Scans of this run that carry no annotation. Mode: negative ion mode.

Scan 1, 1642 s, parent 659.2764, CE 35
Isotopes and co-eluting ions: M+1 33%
# Peak m/z	Relative intensity
271.0789	23
283.1058	30
295.1380	999
329.2501	67
349.0326	29
363.2374	48
423.3084	22
485.4123	26
525.1288	22
538.7192	27
561.1937	71
565.3587	32
571.9753	23
613.0769	24
614.4592	57
615.2721	22
641.2558	50

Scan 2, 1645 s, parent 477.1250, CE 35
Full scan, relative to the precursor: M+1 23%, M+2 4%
# Peak m/z	Relative intensity
139.0370	65
156.9973	128
161.0145	135
175.0194	180
201.1423	90
217.1125	186
259.1915	46
275.2456	74
277.0276	523
283.1854	86
287.1974	148
301.1659	210
319.0687	282
337.2451	999
415.1652	83
417.0955	234
427.1924	71
429.2148	139
431.3045	53
441.1025	85
445.2041	73
459.2328	380

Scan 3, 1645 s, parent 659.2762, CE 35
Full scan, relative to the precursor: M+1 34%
# Peak m/z	Relative intensity
245.0625	21
295.1866	999
329.0339	118
363.3875	31
553.1884	22
568.8874	27
573.1202	26
613.2392	24
641.3463	84

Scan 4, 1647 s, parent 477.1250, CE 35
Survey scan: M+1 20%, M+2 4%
# Peak m/z	Relative intensity
138.9911	64
156.9903	174
161.0301	122
173.0183	74
174.9929	102
201.1885	62
217.0585	313
277.0182	441
283.0587	52
287.1112	180
293.1907	64
301.1764	121
319.1496	324
337.1467	999
415.0225	68
417.0522	186
427.1691	88
429.1315	174
431.0775	73
441.1182	100
445.2294	117
459.1400	606

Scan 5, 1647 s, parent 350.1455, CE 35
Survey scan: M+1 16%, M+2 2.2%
# Peak m/z	Relative intensity
142.1223	46
170.0565	55
172.1664	44
184.0865	152
188.0883	999
230.0951	159

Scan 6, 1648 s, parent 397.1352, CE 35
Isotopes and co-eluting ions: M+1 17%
# Peak m/z	Relative intensity
113.0710	147
128.9180	83
156.9397	80
161.0689	263
174.9815	330
221.0950	838
233.0709	151
234.1201	75
235.1375	88
263.3169	146
264.2036	107
279.2041	77
293.1951	70
294.1848	174
295.1715	68
335.1317	304
337.2311	561
351.2316	436
353.1766	96
361.1413	79
378.7028	441
379.3191	999

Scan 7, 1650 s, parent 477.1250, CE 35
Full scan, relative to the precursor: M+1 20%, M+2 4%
# Peak m/z	Relative intensity
157.0296	122
161.0314	81
171.1072	67
175.0795	190
217.0121	186
275.0233	55
277.1414	320
283.2924	62
287.1479	98
293.2176	84
301.0989	185
308.0754	74
319.0610	219
337.0352	999
415.2092	75
417.1788	124
427.2332	80
429.0611	371
431.0703	101
433.0581	61
441.2220	153
459.2192	867

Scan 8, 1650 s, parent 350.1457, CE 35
# Peak m/z	Relative intensity
142.0418	46
170.1017	48
172.0731	40
184.0797	141
188.1582	999
230.0590	139
242.1208	20

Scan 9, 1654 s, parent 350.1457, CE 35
# Peak m/z	Relative intensity
142.1285	47
170.1110	50
172.1030	41
184.1470	138
188.0652	999
230.0948	141
242.0480	29

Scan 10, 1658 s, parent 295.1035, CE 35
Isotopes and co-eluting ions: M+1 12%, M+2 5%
# Peak m/z	Relative intensity
86.8961	81
88.9713	567
101.0053	645
113.0104	807
115.0857	27
118.9597	999
124.9307	77
131.0154	274
132.9699	185
143.0175	430
148.9123	176
159.1102	31
160.9929	191
178.9948	232
181.1906	48
249.1266	116
251.1099	30

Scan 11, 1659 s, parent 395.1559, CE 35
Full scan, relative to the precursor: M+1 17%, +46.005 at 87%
# Peak m/z	Relative intensity
112.9960	200
125.1099	46
148.9869	72
156.9880	164
160.9529	136
174.9636	310
192.1632	41
221.1687	655
233.0381	50
234.0880	74
263.0936	53
264.2485	107
265.1674	48
279.0653	40
294.1395	58
307.0475	48
317.0887	62
335.2359	90
337.2307	544
351.1895	230
353.2596	91
379.2576	999

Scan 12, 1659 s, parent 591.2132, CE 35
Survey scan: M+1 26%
# Peak m/z	Relative intensity
267.3201	38
295.1691	999
492.8924	49
507.4529	66
510.3403	26
543.3370	22
545.3184	107
547.2311	39
573.2327	39

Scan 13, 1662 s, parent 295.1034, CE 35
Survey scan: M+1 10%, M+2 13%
# Peak m/z	Relative intensity
84.8739	23
86.9783	84
88.9505	597
95.0119	32
99.0520	27
100.9421	507
113.0094	791
114.9605	32
118.9964	999
124.9942	75
131.0058	322
133.0449	201
143.0276	501
148.9605	145
161.0169	268
177.1170	45
178.8451	322
181.1225	145
204.9256	24
249.0104	100
251.1691	28
277.1606	33

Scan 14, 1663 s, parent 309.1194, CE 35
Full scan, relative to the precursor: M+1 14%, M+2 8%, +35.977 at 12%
# Peak m/z	Relative intensity
89.0410	79
100.9450	500
113.0153	339
119.0522	290
129.0448	330
131.0348	153
143.0030	245
145.1033	70
147.0656	659
160.9769	195
178.8783	679
217.2110	597
224.9051	270
237.0932	393
243.1766	111
245.1598	485
255.0980	81
263.0738	999
273.0663	77
277.2198	86
281.2395	99
291.1409	321

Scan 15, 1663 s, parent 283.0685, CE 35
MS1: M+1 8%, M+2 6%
# Peak m/z	Relative intensity
150.9965	999
268.0873	32

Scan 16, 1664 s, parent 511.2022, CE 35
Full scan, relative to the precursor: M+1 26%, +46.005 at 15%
# Peak m/z	Relative intensity
157.0412	91
161.0596	92
172.1468	26
175.0361	163
179.1846	49
201.2508	22
208.1445	32
329.1749	46
331.3496	33
335.1467	999
337.1065	30
373.1285	85
378.9170	28
393.2086	44
405.2971	91
419.3181	82
431.2845	46
451.1416	540
465.1880	297
467.2244	74
475.3524	207
493.3138	931

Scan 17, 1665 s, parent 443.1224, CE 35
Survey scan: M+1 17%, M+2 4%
# Peak m/z	Relative intensity
157.0588	41
175.0282	35
251.1678	101
363.2119	24
383.2259	20
396.2026	78
397.2233	33
407.1711	34
425.1720	999

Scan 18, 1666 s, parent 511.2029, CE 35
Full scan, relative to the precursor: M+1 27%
# Peak m/z	Relative intensity
156.8917	88
160.9820	85
175.0233	249
220.1997	37
250.8816	56
274.0419	30
293.0553	36
335.2524	702
341.1630	25
382.2269	37
393.1282	81
396.0692	61
413.2208	35
419.2443	69
423.2252	26
425.8280	25
431.4254	114
451.2540	418
465.1703	290
475.2245	128
493.1919	999
494.0667	34

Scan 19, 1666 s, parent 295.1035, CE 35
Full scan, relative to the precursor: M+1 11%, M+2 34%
# Peak m/z	Relative intensity
86.9278	133
88.9917	741
94.9446	72
101.0651	779
112.9842	990
118.9893	999
125.0147	128
130.8532	331
133.0517	351
142.9867	692
148.8687	154
159.1035	81
160.8976	533
162.9426	74
175.0279	105
178.8901	490
181.1277	679
205.1241	98
235.1409	83
249.0727	170
251.1834	162
277.1137	136

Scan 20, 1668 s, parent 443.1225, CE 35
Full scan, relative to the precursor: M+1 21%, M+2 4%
# Peak m/z	Relative intensity
157.0445	31
175.0488	31
251.1340	79
396.2436	23
397.1732	20
407.1707	30
425.1633	999

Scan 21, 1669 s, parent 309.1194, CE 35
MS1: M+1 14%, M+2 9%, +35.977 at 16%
# Peak m/z	Relative intensity
101.0507	151
113.0342	121
119.1268	262
128.9725	225
143.0569	130
145.0897	102
146.0288	253
147.1450	788
161.0280	240
179.0389	407
217.1652	637
225.0480	196
237.1184	999
243.0962	132
245.2265	269
249.1746	56
254.2816	88
263.1070	369
265.1887	147
272.2126	62
273.1019	66
291.2311	138

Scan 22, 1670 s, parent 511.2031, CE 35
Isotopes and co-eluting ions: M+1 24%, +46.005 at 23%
# Peak m/z	Relative intensity
175.1596	196
194.9655	57
217.1548	96
249.1631	68
254.1536	54
284.9315	58
330.2803	52
335.2489	804
341.0001	106
349.3605	64
373.0908	116
390.7365	61
393.4223	86
411.0914	78
419.2133	174
431.2756	126
439.2906	52
451.2650	659
465.1224	999
467.6741	128
475.2059	92
493.2527	854

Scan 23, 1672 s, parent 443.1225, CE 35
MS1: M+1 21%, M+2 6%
# Peak m/z	Relative intensity
156.9642	34
175.0018	26
251.1615	77
363.0778	24
407.2431	26
425.1914	999

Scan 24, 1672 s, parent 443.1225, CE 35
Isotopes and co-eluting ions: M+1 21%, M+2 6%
# Peak m/z	Relative intensity
157.0383	41
175.0469	40
251.0788	66
252.1168	62
357.2079	80
364.1868	35
407.2590	28
408.1373	33
425.2842	621
426.1596	999

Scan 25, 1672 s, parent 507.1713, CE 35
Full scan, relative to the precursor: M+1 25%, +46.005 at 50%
# Peak m/z	Relative intensity
191.0635	47
233.1578	96
293.1788	931
365.1020	31
459.1412	999
471.2725	209
489.1920	923

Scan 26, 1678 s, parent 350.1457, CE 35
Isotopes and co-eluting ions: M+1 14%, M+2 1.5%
# Peak m/z	Relative intensity
126.0788	38
142.0200	54
156.1013	22
169.9584	133
172.1273	41
179.0241	25
184.1603	147
188.0112	999
230.1169	161
242.1567	25

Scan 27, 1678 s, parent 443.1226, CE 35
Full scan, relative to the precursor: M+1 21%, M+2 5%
# Peak m/z	Relative intensity
156.9447	36
174.9587	23
251.0191	48
252.0354	59
357.1745	84
364.2229	26
408.1706	38
425.4187	259
426.2611	999

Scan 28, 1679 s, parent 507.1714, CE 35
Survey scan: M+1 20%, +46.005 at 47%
# Peak m/z	Relative intensity
191.0787	44
233.0810	130
293.0482	920
365.2551	36
459.1913	999
471.1162	227
489.1415	978

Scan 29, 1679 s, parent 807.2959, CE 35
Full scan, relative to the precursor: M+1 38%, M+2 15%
# Peak m/z	Relative intensity
350.3774	270
405.0005	93
431.1211	118
443.3421	112
456.3427	131
557.4196	138
587.6378	216
591.1333	248
617.3038	166
623.1473	137
645.3857	135
653.1213	116
675.1823	80
684.8226	118
687.2791	374
718.6329	99
743.4238	87
747.2797	255
753.2320	143
761.1725	87
765.2084	999
789.4215	302

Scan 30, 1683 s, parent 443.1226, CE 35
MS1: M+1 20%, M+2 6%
# Peak m/z	Relative intensity
157.0331	56
175.0769	44
233.0511	21
249.1975	24
251.0555	129
252.1733	60
357.2137	53
383.0639	22
384.2423	20
407.1747	22
408.2410	29
425.2236	999
426.1981	847

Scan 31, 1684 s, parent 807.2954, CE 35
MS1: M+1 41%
# Peak m/z	Relative intensity
386.4694	66
397.0880	122
431.0367	142
458.9585	71
467.2465	108
496.1270	119
525.9144	77
569.4803	338
611.7959	93
613.3137	235
615.1949	144
632.2539	81
651.0633	200
687.1301	999
746.9996	371
747.6350	63
753.5479	102
763.1459	173
765.1479	360
770.7155	164
784.1739	111
789.2495	190

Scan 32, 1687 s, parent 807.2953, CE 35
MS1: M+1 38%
# Peak m/z	Relative intensity
232.1638	67
285.1306	56
294.9929	85
417.3766	56
425.3342	269
444.3013	190
522.2044	66
587.0530	118
651.0477	131
658.1086	56
687.2666	401
696.1185	80
705.2173	186
707.0275	90
719.2216	95
729.1185	151
735.2105	78
747.3046	284
763.4551	66
765.3554	999
771.3879	109
789.1987	334

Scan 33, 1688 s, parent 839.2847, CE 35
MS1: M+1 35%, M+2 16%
# Peak m/z	Relative intensity
430.4312	273
437.1752	999
443.1498	593
445.2323	697
447.4037	390
504.0847	225
607.6155	343
643.2415	296
677.5358	296
680.2902	319
710.0856	343
795.4596	308

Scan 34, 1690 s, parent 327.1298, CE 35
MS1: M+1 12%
# Peak m/z	Relative intensity
114.9025	31
125.9801	30
144.9841	27
150.0906	106
151.1674	35
161.0820	50
163.1609	34
165.0558	999
192.1614	25
194.8103	32
206.9722	105
211.1490	42
227.1786	75
249.1255	42
267.1484	24
281.2215	575
283.2106	89
284.0892	37
296.1114	21
308.2473	41
309.1184	104
312.2178	39

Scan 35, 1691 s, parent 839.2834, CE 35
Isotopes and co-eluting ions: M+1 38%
# Peak m/z	Relative intensity
351.3866	340
468.3016	168
559.4929	329
595.2162	423
724.4998	285
757.0001	518
761.5570	561
778.8492	576
821.3098	999
822.1771	227
823.6068	627

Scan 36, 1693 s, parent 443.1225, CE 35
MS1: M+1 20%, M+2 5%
# Peak m/z	Relative intensity
156.9140	37
251.1144	73
363.1894	23
407.1829	29
425.1915	999

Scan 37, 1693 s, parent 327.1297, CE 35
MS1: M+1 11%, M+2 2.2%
# Peak m/z	Relative intensity
99.0602	23
126.0377	22
150.1487	78
161.1062	83
165.0859	999
191.1971	41
197.0061	37
206.8680	31
223.0766	31
237.1175	25
253.0672	41
281.1596	568
283.3062	87
308.2440	38
309.2742	79

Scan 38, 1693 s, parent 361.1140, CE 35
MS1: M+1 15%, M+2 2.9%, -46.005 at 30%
# Peak m/z	Relative intensity
112.9381	25
160.9621	38
179.0210	51
181.0287	34
198.9587	32
271.0886	63
297.0871	409
301.0081	44
314.9376	999
343.0912	74
346.0169	67

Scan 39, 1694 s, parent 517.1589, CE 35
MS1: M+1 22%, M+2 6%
# Peak m/z	Relative intensity
305.1589	32
307.2057	31
323.1810	184
419.2065	44
437.2360	34
457.1790	30
471.1704	22
481.2787	98
499.1509	999

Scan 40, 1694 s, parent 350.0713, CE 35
# Peak m/z	Relative intensity
112.9389	29
118.9648	101
124.0624	23
125.9318	361
130.9961	49
142.1367	60
142.9667	177
151.1987	42
156.1408	34
161.0055	65
170.1040	999
177.1815	25
178.9438	475
184.0282	137
187.2225	366
188.1462	681
206.0738	34
242.1104	21
296.3108	42
306.2665	23
314.1893	38
332.1910	129

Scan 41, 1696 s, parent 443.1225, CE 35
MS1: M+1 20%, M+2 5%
# Peak m/z	Relative intensity
157.0549	31
175.0894	33
249.0888	24
251.1350	89
407.1340	29
425.1978	999

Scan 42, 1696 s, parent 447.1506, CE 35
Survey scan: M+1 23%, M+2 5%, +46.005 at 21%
# Peak m/z	Relative intensity
233.1216	32
293.1103	443
353.2624	32
359.1329	27
429.1612	999

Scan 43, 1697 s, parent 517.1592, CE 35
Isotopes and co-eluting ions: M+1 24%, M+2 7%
# Peak m/z	Relative intensity
287.2994	22
305.2246	36
307.1442	34
323.2239	179
419.2569	40
437.2095	23
471.2247	22
481.2001	82
499.3155	999

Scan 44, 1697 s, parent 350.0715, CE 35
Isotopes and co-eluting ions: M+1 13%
# Peak m/z	Relative intensity
113.0407	51
119.0986	192
125.1370	205
126.0264	358
142.9361	103
156.1276	93
160.8646	50
170.0014	724
178.9713	472
184.1331	192
187.0202	498
188.0950	999
211.1143	209
230.1723	109
242.2111	50
290.9869	57
296.1349	209
305.3611	83
306.0890	161
314.1120	131
331.2798	76
332.1876	241

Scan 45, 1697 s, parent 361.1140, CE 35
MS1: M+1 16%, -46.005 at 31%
# Peak m/z	Relative intensity
113.1198	43
118.8814	52
159.1635	29
160.9870	74
169.0957	92
179.0669	87
182.8797	27
197.8479	43
253.1412	27
270.9224	134
297.0833	395
315.0156	999
317.1953	20
343.1127	126
346.0628	133

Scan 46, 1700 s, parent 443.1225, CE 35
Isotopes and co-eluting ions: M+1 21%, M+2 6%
# Peak m/z	Relative intensity
157.0209	28
174.9707	33
249.1033	24
251.1866	83
363.1696	27
383.1882	23
407.2313	33
425.1931	999

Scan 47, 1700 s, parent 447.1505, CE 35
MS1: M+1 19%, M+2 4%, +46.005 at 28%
# Peak m/z	Relative intensity
233.1054	28
293.1640	455
353.1941	39
359.1077	33
429.1374	999

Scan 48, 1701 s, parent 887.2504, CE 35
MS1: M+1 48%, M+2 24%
# Peak m/z	Relative intensity
376.2117	107
403.1673	100
425.2477	160
438.8445	88
443.2190	999
686.4736	42
770.3345	221
825.5687	177
842.4681	102
843.3066	281
868.2031	425
869.5137	94

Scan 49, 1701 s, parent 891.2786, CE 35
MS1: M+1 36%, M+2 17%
# Peak m/z	Relative intensity
283.2861	164
411.4398	368
443.2783	896
465.4304	185
501.2393	370
552.2476	177
604.2629	547
697.0035	153
745.1113	116
793.3777	425
831.2261	213
846.4556	303
861.0703	354
873.3589	999

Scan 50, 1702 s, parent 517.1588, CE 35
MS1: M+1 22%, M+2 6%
# Peak m/z	Relative intensity
175.0543	20
305.1755	32
307.1634	21
323.1359	163
419.2268	54
437.1906	26
457.2189	25
463.1832	23
471.2286	31
481.2387	70
499.1548	999

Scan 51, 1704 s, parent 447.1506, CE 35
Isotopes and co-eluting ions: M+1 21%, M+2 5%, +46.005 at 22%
# Peak m/z	Relative intensity
233.0656	28
293.1200	470
353.1176	43
359.2443	31
429.1649	999

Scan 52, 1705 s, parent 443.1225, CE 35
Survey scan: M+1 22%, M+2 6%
# Peak m/z	Relative intensity
157.0552	34
174.9386	41
251.0791	73
252.1212	56
357.1763	80
364.1489	23
408.1782	39
425.3694	436
426.2274	999

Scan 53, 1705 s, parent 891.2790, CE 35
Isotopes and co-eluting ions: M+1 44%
# Peak m/z	Relative intensity
425.5017	250
442.9014	103
447.2611	172
497.0460	157
507.1543	194
509.1878	68
607.1735	103
669.7202	96
745.0517	136
758.1785	188
847.5367	110
869.3037	291
873.3329	999

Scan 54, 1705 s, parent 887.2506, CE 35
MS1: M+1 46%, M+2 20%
# Peak m/z	Relative intensity
249.2405	116
376.2720	194
406.4205	439
443.2966	999
444.4133	147
497.1600	210
504.1686	316
645.1279	309
649.1193	178
693.5397	278
765.4814	224
771.5493	220
825.6349	340
827.3323	515
843.2632	386
857.0283	372
868.4999	852
869.3740	550

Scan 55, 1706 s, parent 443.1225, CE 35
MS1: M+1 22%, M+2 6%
# Peak m/z	Relative intensity
156.9214	39
174.9897	22
251.1530	35
252.3127	21
253.1197	68
357.2333	30
358.3000	42
385.1444	21
409.1088	42
425.4519	48
426.3766	415
427.1382	999

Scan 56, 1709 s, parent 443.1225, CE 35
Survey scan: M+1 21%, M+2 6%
# Peak m/z	Relative intensity
157.0203	28
175.1103	27
251.1265	32
252.1697	38
357.1573	119
408.1958	31
425.1536	75
426.1725	999

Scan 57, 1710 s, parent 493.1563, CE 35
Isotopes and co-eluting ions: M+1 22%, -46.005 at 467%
# Peak m/z	Relative intensity
285.1728	476
293.2159	101
331.1267	79
357.2192	68
367.2724	115
372.2462	223
373.0819	173
375.1304	239
377.2729	118
389.3905	93
392.7106	122
403.4269	228
417.0193	135
425.1506	379
433.0219	105
435.3895	70
446.9446	419
449.1051	337
457.2625	627
458.4028	75
471.1325	78
475.1936	999

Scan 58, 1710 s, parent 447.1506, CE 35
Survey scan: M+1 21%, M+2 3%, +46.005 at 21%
# Peak m/z	Relative intensity
293.1019	222
294.1826	254
430.1612	999

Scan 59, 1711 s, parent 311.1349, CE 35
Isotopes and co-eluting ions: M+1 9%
# Peak m/z	Relative intensity
217.1631	145
245.2650	42
265.0685	999
267.1119	29
293.1390	20

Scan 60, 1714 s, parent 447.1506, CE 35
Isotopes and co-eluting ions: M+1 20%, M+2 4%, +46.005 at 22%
# Peak m/z	Relative intensity
293.1422	212
294.2021	265
354.2810	27
430.0802	999

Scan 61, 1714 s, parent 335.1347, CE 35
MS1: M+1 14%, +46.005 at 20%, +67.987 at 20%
# Peak m/z	Relative intensity
101.0192	634
112.9464	777
115.0173	91
119.0696	999
121.0961	37
130.8461	302
143.0365	734
149.0685	146
155.1481	736
161.0626	250
173.1110	773
178.9623	422
203.2097	37
244.8455	38
247.0075	70
265.3005	39
267.2070	62
289.1271	188
291.1841	138
315.0695	35
316.0366	45
317.1856	410

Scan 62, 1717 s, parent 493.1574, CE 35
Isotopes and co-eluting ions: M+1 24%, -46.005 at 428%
# Peak m/z	Relative intensity
148.9712	81
161.1220	66
194.9097	105
196.9060	74
220.9079	75
250.9702	86
254.1454	74
271.1158	361
285.3367	119
291.1195	376
293.1278	151
330.1578	77
343.1277	100
361.2379	252
367.0377	149
373.2873	283
375.1921	257
403.1205	82
447.0957	107
449.1366	149
475.2190	999
476.7855	73

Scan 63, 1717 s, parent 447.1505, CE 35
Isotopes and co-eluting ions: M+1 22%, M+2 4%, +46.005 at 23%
# Peak m/z	Relative intensity
233.1834	21
293.1187	192
294.1516	226
430.1674	999

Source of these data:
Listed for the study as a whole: Petroselinum crispum, blank sample
Instrument: LTQ-FT (Thermo Fisher Scientific)
This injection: cultivar: Paramount; treatment: greenhouse grown, 34S labeled; organism: Petroselinum crispum; tissue: shoot
Data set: LC-MS analysis of parsley
